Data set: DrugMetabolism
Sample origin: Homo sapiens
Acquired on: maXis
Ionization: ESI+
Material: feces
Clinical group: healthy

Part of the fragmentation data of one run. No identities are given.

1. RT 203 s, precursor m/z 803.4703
511.293:999 303.171:669 513.307:559 499.292:541 803.469:334 512.292:307 180.100:241 501.309:199 514.309:170 387.215:158 305.185:153 209.126:145 388.221:133 500.300:133 374.207:122 304.175:115 678.385:113 801.449:97

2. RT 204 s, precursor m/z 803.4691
511.288:999 513.307:843 303.169:601 499.293:559 803.464:489 501.314:270 180.101:246 514.313:231 512.291:220 500.292:201 387.219:176 209.127:127 388.223:104 305.185:93 374.212:86 679.386:79 678.395:76 148.111:74

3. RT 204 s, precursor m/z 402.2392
180.101:999 168.100:332 293.183:293 387.217:282 166.083:267 303.169:257 181.103:190 339.695:186 388.226:149 374.210:147 291.168:145 148.109:131 343.205:108 340.200:71 386.207:69 165.136:64 276.155:62 389.228:62

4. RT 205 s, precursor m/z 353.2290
353.232:999 331.060:103 351.212:82 215.022:76 313.048:67 133.103:56 313.664:48 319.224:48 351.180:48 310.175:47 228.105:43 337.153:38 229.996:37 294.140:37 292.204:35 300.154:34 333.193:33 209.113:29

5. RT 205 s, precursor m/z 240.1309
163.073:999 105.030:171 164.077:112 117.087:102 123.041:23

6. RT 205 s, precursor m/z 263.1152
261.110:999 263.115:256

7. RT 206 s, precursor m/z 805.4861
513.308:999 180.101:430 305.185:413 501.308:347 514.306:272 502.314:243 805.484:187 209.129:154 388.221:105 515.316:81 293.186:74 148.109:69 181.103:62 343.204:56 597.367:53 502.272:42 311.061:39 306.186:38

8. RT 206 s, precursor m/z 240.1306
163.073:999 105.029:220 117.086:110 164.077:107 123.040:25

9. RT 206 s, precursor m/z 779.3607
261.109:999 541.239:298 262.112:132 542.246:101 543.246:31 481.212:25 261.151:20

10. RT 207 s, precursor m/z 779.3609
261.110:999 541.243:356 262.115:159 523.218:90 542.235:80 180.098:53 543.323:44 521.560:41 303.016:40 621.870:38 470.264:36 485.198:36 520.273:36 189.096:34 461.736:34 756.740:34 263.138:33 367.099:33

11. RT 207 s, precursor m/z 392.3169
357.279:999 374.306:902 392.320:533 358.282:220 161.130:213 375.311:199 339.283:156 147.113:147 215.181:140 247.166:118 261.186:113 355.261:107 356.268:97 377.282:95 195.139:88 120.081:78 183.036:71 217.199:71

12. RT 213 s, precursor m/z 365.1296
363.212:999 363.263:632 305.140:599 243.117:533 180.092:516 235.131:516 309.225:500 328.086:500 244.065:483 321.103:483 237.130:450 275.185:450 161.074:433 171.102:433 190.082:433 302.164:433 168.091:416 361.254:416

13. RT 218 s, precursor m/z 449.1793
449.179:999 429.300:145 446.308:103 149.053:99 365.285:83 411.301:80 447.319:78 447.279:77 333.101:65 325.167:54 413.295:54 180.104:52 412.289:52 366.284:51 447.239:46 430.296:42 360.234:41 200.121:38

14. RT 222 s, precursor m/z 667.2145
353.097:999 337.106:327 354.108:235 665.446:174 338.113:131 609.263:114 634.864:99 665.391:99 664.424:94 354.072:92 644.023:87 147.112:80 260.155:80 593.228:80 611.351:80 367.050:77 187.110:73 339.099:73

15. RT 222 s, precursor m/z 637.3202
345.144:999 180.098:207 635.293:149 364.019:142 349.214:101 253.081:99 337.116:99 346.148:94 345.110:91 347.144:91 483.185:91 161.056:89 481.668:87 315.101:84 358.741:84 397.076:84 349.009:79 307.181:77

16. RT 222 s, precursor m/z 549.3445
257.164:999 180.100:919 305.187:627 549.342:280 258.168:238 181.104:150 255.145:117 306.192:109 337.101:84 134.093:75 547.360:70 424.270:55 547.324:52 425.275:43 225.115:42 546.290:36 529.297:31 245.161:30

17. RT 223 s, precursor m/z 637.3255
345.143:999 346.145:258 637.330:224 634.375:158 180.099:130 345.237:98 305.185:83 520.266:83 211.127:79 315.164:79 635.345:64 197.098:62 262.089:62 403.197:62 480.288:58 623.371:58 189.072:56 302.153:56

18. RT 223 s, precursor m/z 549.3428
180.101:999 257.165:829 305.186:525 549.341:305 258.167:123 337.103:109 181.102:106 134.093:98 547.360:72 255.145:49 306.195:47 424.259:41 245.163:39 546.328:39 547.286:38 299.180:32 338.122:27

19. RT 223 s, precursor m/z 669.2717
337.104:999 669.273:820 353.098:759 354.105:272 338.106:234 609.249:215 610.254:205 180.101:77 273.065:67 339.112:67 667.386:65 379.183:64 335.177:62 328.171:58 431.740:58 489.222:55 252.133:53 374.169:53

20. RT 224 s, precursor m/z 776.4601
484.281:999 180.101:571 485.285:408 359.197:175 305.185:171 181.101:139 776.470:87 306.185:57 486.287:57 360.198:47 304.177:40 760.301:38 486.258:37 736.936:36 460.172:35 391.049:30 178.069:30 303.171:30

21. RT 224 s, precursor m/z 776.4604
484.283:999 180.100:490 485.287:278 305.188:269 359.198:140 776.457:124 486.286:60 181.107:56 306.188:48 353.096:34 470.272:31 459.278:27 484.216:27 291.186:26 472.290:24 360.201:24 427.694:24 523.172:24

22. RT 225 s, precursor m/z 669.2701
669.272:999 353.098:451 337.110:414 354.102:158 609.255:137 489.209:112 549.241:100 610.259:78 338.106:77 336.226:60 339.110:55 426.192:53 610.309:50 508.681:49 667.343:49 338.203:43 407.033:37 607.809:37

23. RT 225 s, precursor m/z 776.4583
484.283:999 180.101:515 485.282:479 305.188:211 359.197:190 776.460:101 303.182:51 743.344:51 457.168:48 472.273:41 181.097:39 360.194:37 480.717:37 466.748:35 617.330:35 513.143:34 700.374:34 732.982:34

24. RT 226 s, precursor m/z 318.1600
180.100:999 224.060:95 242.071:88 206.049:82 181.103:64 303.173:46 149.060:26 293.080:23 111.111:22 209.060:22 197.037:21

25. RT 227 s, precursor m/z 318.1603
180.100:999 181.101:151 224.059:108 242.072:108 206.051:99 318.158:86 149.055:69 126.091:63 193.103:60 207.046:54 83.079:51 126.068:43 243.068:42 139.062:40 165.016:40 280.172:40 305.082:39 210.006:35

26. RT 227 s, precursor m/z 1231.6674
1231.668:999 635.317:157 1229.654:114 510.225:73 636.321:48 619.357:45 641.323:36 511.231:31 637.315:30 939.495:19 456.222:19 633.295:18 1229.737:18 385.143:17 1128.140:15 1199.679:15 1227.625:14 940.499:14

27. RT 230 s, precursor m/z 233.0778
233.078:999 204.119:71 210.039:67 105.033:62 210.094:52 130.992:44

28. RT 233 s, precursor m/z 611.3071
611.306:999 365.136:185 609.330:160 609.395:115 431.248:86 189.137:81 196.124:81 357.276:81 166.096:79 366.134:79 560.300:79 609.456:79 544.772:74 161.095:72 456.549:72 577.353:72 604.809:72 153.092:70

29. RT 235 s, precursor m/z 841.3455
841.345:999 781.321:197 392.286:102 782.329:84 783.332:84 391.285:77 449.288:74 721.314:71 413.274:58 447.274:53 838.399:52 474.308:50 373.276:49 395.311:49 279.171:47 837.457:47 837.520:47 547.296:46

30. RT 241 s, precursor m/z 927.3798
927.383:999 867.355:168 437.198:155 438.194:109 869.369:57 868.410:54 868.355:49 509.222:43 867.439:39 815.525:38 586.731:35 517.345:31 756.950:31 867.854:31 533.220:30 515.335:30 507.246:29 809.349:29

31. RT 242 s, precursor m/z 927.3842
927.379:999 867.365:178 437.192:97 807.343:77 747.326:51 868.286:37 303.166:35 868.378:34 486.242:33 366.198:30 808.337:30 687.371:29 732.344:29 869.386:29 687.290:28 758.702:28 305.190:27 713.315:26

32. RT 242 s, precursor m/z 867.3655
867.368:999 437.198:132 453.177:95 807.325:83 823.073:78 676.982:62 83.081:59 266.198:57 713.203:57 761.092:57 538.339:56 787.044:52 808.336:52 820.539:52 189.161:51 396.171:51 193.113:49 454.201:49

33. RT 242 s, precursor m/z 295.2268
295.225:999 277.218:672 279.233:351 261.223:220 278.216:220 83.080:197 275.142:197 99.077:187 135.115:180 259.202:180 127.109:170 173.119:164 280.241:147 153.126:144 235.122:137 279.195:130 123.115:127 164.113:124

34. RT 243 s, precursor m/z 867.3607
867.361:999 807.341:294 147.068:110 720.872:73 500.371:71 381.079:69 505.819:69 630.996:69 461.687:67 786.943:67 574.113:64 437.177:62 192.953:60 588.332:60 595.918:60 808.349:60 488.306:57 540.270:57

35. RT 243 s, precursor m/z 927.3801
927.383:999 867.361:169 868.379:114 687.289:84 867.298:50 869.371:50 807.325:46 923.574:44 505.299:41 867.417:38 888.566:36 369.208:35 831.116:35 747.296:34 884.808:34 321.212:33 600.065:33 395.177:32

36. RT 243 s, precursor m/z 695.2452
381.131:999 382.135:244 337.104:219 693.436:129 693.337:119 693.393:114 159.106:102 618.371:92 692.483:92 435.129:89 261.108:85 335.219:85 143.101:77 379.284:77 85.064:75 666.307:75 453.180:72 600.494:70

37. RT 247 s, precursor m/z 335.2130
333.203:999 195.182:133 149.057:121 318.238:121 105.031:109 285.167:105 333.153:105 83.081:97 253.152:97 194.083:93 121.090:89 257.098:89 259.203:89 324.225:85 331.707:85 259.117:81 133.096:77 272.080:77

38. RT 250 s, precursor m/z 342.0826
283.027:999 149.058:947 105.030:835 342.084:232 239.000:202 265.016:156 285.028:127 284.027:126 212.985:97 281.029:92 150.063:74 106.032:58 340.117:54 266.014:43 340.252:40 220.986:37 257.010:35 287.012:32

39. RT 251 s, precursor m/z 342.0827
149.057:999 105.030:995 283.025:914 239.000:300 265.015:254 342.086:235 340.110:200 150.061:142 284.029:125 267.017:121 212.981:89 281.032:85 200.982:83 163.076:66 220.984:60 106.033:54 285.022:44 182.972:42

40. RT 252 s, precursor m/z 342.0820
149.056:999 283.026:999 105.030:642 342.081:247 340.113:160 238.999:126 281.030:126 265.014:111 284.027:108 200.979:105 267.019:102 105.008:86 340.256:86 163.073:84 150.055:69 269.025:69 282.032:65 194.970:60

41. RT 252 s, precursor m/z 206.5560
105.030:999 197.015:180 200.984:163 204.055:127 195.056:103 178.998:98 149.081:89 196.048:89 180.014:86 119.081:74 150.974:74 182.976:62 194.975:62

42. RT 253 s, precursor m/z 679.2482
365.140:999 337.107:743 338.103:326 366.132:172 677.454:154 363.127:95 484.190:95 676.362:95 363.246:93 638.610:88 367.205:79 369.191:79 285.843:75 212.132:66 339.139:66 409.221:64 533.255:64 452.279:62

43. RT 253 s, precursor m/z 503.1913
149.057:999 193.085:148 150.062:133 293.098:83 337.130:56 501.319:39 225.133:33 389.249:33 501.452:32 223.053:31 450.017:31 269.142:30 251.115:29 349.281:29 371.264:29 383.171:29 426.754:29 311.110:28

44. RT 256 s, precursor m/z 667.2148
337.106:999 338.108:270 353.097:150 339.248:87 337.231:78 339.113:52 233.079:51 665.462:45 335.214:30 367.877:28 373.220:27 665.396:27 338.252:25 428.218:25 211.050:24 277.183:22 335.312:22 664.418:22

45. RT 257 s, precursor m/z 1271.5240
1271.528:999 1213.521:52 1211.486:45 1211.539:37 1269.557:35 912.572:33 1032.495:29 1221.322:29 542.777:28 1151.493:28 579.278:27 347.197:26 988.369:26 342.210:24 1119.116:24 598.080:23 1011.834:23 1120.501:23

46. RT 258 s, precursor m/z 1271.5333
1271.528:999 1212.498:52 1151.547:41 1211.499:39 1151.480:38 1152.505:33 971.414:33 707.056:30 968.445:29 1111.820:28 539.337:27 1091.495:26 1213.504:26 1074.831:24 333.044:21 613.316:21 1153.495:21 456.349:20

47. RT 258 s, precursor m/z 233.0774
233.079:999 213.136:108 144.050:92 209.936:92 192.111:82 173.065:51

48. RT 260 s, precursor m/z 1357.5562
1357.569:999 1297.549:61 1117.479:48 681.115:36 1298.544:30 251.177:29 1159.402:29 1237.550:27 1258.663:27 750.037:26 293.193:25 730.336:25 1228.122:24 916.436:23 1113.103:23 1298.604:23 1281.922:22 496.312:21

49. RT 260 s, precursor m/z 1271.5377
1271.535:999 1211.504:116 736.365:69 1151.482:68 1212.504:56 732.369:52 121.094:48 1016.187:48 347.220:42 417.225:42 845.400:42 1033.563:42 239.118:40 599.583:40 1076.273:40 1081.372:40 634.945:39 648.432:39

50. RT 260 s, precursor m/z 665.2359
351.121:999 337.107:447 352.130:211 338.106:122 338.134:50 663.473:49 369.197:35 513.320:29 353.183:28 481.709:28 317.203:26 242.047:25 351.209:25 129.062:24 162.067:24 177.108:24 349.266:23 249.139:23

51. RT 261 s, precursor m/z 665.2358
351.121:999 337.106:872 352.123:165 338.111:148 663.435:76 661.406:49 521.208:44 191.082:43 371.254:40 185.138:38 613.424:38 645.437:37 233.078:36 351.054:36 524.170:36 662.447:36 663.708:34 135.035:32

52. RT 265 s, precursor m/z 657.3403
343.224:999 337.104:920 344.226:476 345.181:323 373.045:136 338.113:134 346.186:100 654.374:95 505.296:84 345.235:75 150.061:68 506.272:66 209.120:57 553.361:57 330.149:55 500.761:55 646.786:54 149.112:52

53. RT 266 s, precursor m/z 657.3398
343.225:999 337.103:389 345.183:198 344.227:183 654.389:180 654.892:166 357.142:146 654.423:137 347.158:129 338.104:126 655.414:112 275.203:109 279.226:97 343.155:92 181.032:89 598.794:83 645.766:83 341.197:80

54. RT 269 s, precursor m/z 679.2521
337.105:999 365.136:502 338.108:242 366.138:140 339.107:36 676.907:32 676.400:22

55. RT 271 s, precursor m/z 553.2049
553.203:999 551.319:116 333.094:69 551.568:52 149.057:51 334.096:29 226.118:26 550.331:25 193.087:23 253.105:21 550.388:19 166.081:19 89.057:18 474.270:17 352.133:17 493.234:16 551.207:16 177.109:16

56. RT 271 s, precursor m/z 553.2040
553.205:999 551.317:135 333.094:65 551.656:64 551.576:52 177.112:29 388.297:28 431.167:26 550.643:18 550.546:17 289.190:16 550.333:13 131.068:13 550.983:13 227.196:12 549.826:11 293.210:10 432.174:10

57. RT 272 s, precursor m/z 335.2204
335.222:999 253.012:210 315.916:155 333.134:136 275.220:101 280.116:101 257.082:97 81.063:93 93.066:89 85.060:86 319.202:86 178.161:82 240.979:82 286.133:82 191.123:78 317.232:78 193.077:74 333.188:74

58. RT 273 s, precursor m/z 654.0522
654.048:999 652.384:177 133.084:120 89.056:86 652.041:82 124.078:70 353.179:63 298.168:47 155.098:47 254.139:45 646.716:44 651.318:44 407.206:43 235.798:41 87.039:40 177.112:38 188.095:37 291.238:34

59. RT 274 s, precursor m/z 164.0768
105.030:999 164.077:418 106.033:104

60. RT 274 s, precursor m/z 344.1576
163.073:999 105.030:115 164.077:107
